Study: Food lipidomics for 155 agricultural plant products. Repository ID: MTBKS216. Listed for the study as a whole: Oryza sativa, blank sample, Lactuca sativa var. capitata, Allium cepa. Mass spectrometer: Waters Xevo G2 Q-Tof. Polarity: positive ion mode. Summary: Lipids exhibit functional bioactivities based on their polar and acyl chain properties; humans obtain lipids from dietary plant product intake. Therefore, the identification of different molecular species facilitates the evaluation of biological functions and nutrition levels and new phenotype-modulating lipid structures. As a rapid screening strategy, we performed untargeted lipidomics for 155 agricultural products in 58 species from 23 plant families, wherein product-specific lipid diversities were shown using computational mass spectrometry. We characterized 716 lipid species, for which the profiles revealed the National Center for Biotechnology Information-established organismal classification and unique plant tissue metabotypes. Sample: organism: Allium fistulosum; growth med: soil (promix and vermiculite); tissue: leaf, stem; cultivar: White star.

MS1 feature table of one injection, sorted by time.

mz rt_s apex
613.552 200 4.8e2
666.530 200 3.5e2
801.606 200 3.1e2
811.572 200 1.3e3
816.544 200 9.5e2
820.515 200 6.8e2
842.552 200 2.9e2
1116.684 201 1.0e3
850.625 201 9.8e2
840.567 201 7.8e2
863.496 201 6.2e2
768.500 201 6.0e2
730.502 201 4.2e2
640.511 201 3.7e2
667.526 201 3.2e2
404.775 202 1.3e3
664.497 202 1.3e3
334.267 202 1.0e3
714.496 202 7.9e2
611.469 202 5.4e2
690.498 202 3.9e2
755.529 203 8.6e2
599.424 205 1.1e3
322.268 205 8.9e2
149.024 207 1.4e3
627.477 207 1.3e3
826.604 207 1.0e3
392.289 207 1.0e3
267.208 207 9.0e2
147.934 207 7.7e2
338.279 207 7.4e2
333.257 208 1.5e3
413.799 208 1.5e3
285.226 208 2.9e2
547.470 210 1.5e3
566.405 210 4.3e2
391.281 217 1.6e3
832.565 217 1.5e3
716.518 217 1.2e3
713.510 219 8.5e2
